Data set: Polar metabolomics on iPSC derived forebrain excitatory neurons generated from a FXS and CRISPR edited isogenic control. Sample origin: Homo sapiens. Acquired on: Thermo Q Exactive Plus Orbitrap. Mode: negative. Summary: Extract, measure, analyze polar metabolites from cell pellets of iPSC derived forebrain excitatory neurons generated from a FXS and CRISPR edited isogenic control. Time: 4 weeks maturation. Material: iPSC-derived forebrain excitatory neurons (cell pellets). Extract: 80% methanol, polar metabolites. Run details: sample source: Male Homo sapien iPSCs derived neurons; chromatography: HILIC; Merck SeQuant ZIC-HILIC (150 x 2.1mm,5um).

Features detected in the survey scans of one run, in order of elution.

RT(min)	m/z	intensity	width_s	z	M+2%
1.59	185.057	3.7e4	7	-	-
1.59	130.929	3.2e4	7	-	-
1.61	121.003	6.0e4	23	-	-
1.61	129.045	5.8e4	34	-	-
1.61	168.077	4.7e4	7	-	-
1.64	100.998	1.3e5	52	-	-
1.64	106.044	1.0e5	15	-	-
1.64	215.068	9.2e4	26	-	-
1.64	178.072	8.6e4	47	-	-
1.64	72.008	7.0e4	106	-	-
1.64	176.093	6.9e4	47	-	-
1.64	188.082	6.9e4	44	-	-
1.64	148.070	6.4e4	16	-	-
1.64	103.029	6.4e4	15	-	-
1.64	204.052	5.7e4	23	-	-
1.64	93.027	5.7e4	35	-	-
1.64	178.081	5.3e4	26	-	-
1.64	192.041	5.0e4	25	-	-
1.64	148.014	5.0e4	16	-	-
1.64	208.062	5.0e4	6	-	-
1.64	147.075	4.9e4	9	-	-
1.64	162.041	4.8e4	9	-	-
1.64	85.039	4.4e4	13	-	-
1.64	85.998	4.3e4	9	-	-
1.64	93.019	4.2e4	9	-	-
1.64	94.037	4.2e4	22	-	-
1.64	145.014	4.0e4	10	-	-
1.64	334.896	3.2e4	60	-	-
1.66	207.052	4.8e4	9	-	-
1.66	151.039	4.1e4	15	-	-
1.66	71.012	3.8e4	10	-	-
1.69	139.006	4.6e4	9	-	-
1.69	165.018	4.1e4	15	-	-
1.69	157.086	3.6e4	6	-	-
1.69	160.014	3.2e4	7	-	-
1.69	99.925	3.2e4	7	-	-
1.73	144.044	3.6e4	10	-	-
1.76	137.940	4.9e4	34	-	-
1.76	106.005	3.2e4	6	-	-
1.78	139.061	6.5e4	17	-	-
1.78	95.979	5.9e4	17	-	-
1.81	195.067	7.2e4	44	-	-
1.81	171.030	5.1e4	38	-	-
1.83	747.520	1.3e5	6	-	-
1.83	174.041	1.0e5	28	-	-
1.83	165.091	8.2e4	62	-	-
1.83	109.003	7.9e4	35	-	-
1.83	221.104	6.7e4	6	-	-
1.83	182.056	6.1e4	17	-	-
1.83	153.066	5.5e4	13	-	-
1.83	211.081	4.8e4	6	-	-
1.83	108.027	4.6e4	9	-	-
1.83	248.973	3.7e4	6	-	-
1.84	479.484	3.9e4	7	-	-
1.84	507.515	3.6e4	9	-	-
1.85	786.531	1.9e5	10	1	-
1.85	451.453	1.0e5	7	-	-
1.85	858.527	9.8e4	6	-	-
1.85	417.769	9.0e4	6	2	-
1.85	405.769	8.0e4	9	-	-
1.85	913.583	7.1e4	6	-	-
1.85	834.530	6.7e4	7	-	-
1.85	395.390	6.1e4	10	-	-
1.85	861.550	6.0e4	6	-	-
1.85	784.515	5.1e4	6	-	-
1.85	465.468	5.0e4	9	-	-
1.85	449.437	4.3e4	9	-	-
1.86	404.761	1.8e5	7	2	-
1.86	493.500	9.2e4	11	1	-
1.86	489.278	6.5e4	11	-	-
1.86	507.370	5.2e4	11	-	-
1.86	423.421	4.6e4	10	1	-
1.86	407.390	4.6e4	10	-	-
1.86	577.593	3.7e4	10	-	-
1.86	491.484	3.4e4	10	-	-
1.86	337.205	3.4e4	7	-	-
1.86	509.494	3.1e4	7	-	-
1.88	764.524	2.3e5	11	1	-
1.88	760.515	1.9e5	9	1	-
1.88	776.562	1.3e5	6	-	-
1.88	317.139	1.2e5	7	-	-
1.88	393.769	1.1e5	8	2	-
1.88	409.405	1.1e5	9	1	-
1.88	857.521	9.9e4	7	-	-
1.88	379.753	9.6e4	6	2	-
1.88	367.358	9.6e4	10	1	-
1.88	808.515	9.2e4	6	-	-
1.88	437.437	5.6e4	7	-	-
1.88	321.211	5.2e4	9	-	-
1.88	309.172	1.1e5	19	-	-
1.88	580.340	9.7e4	11	-	-
1.88	479.375	7.7e4	13	-	-
1.88	535.546	5.1e4	11	1	-
1.88	252.089	4.5e4	4	-	-
1.88	393.263	3.2e4	4	-	-
1.88	563.469	3.1e4	9	-	-
1.90	279.162	2.1e5	10	1	-
1.90	748.529	2.0e5	13	1	-
1.90	722.514	1.5e5	13	1	-
1.90	738.510	1.2e5	10	-	-
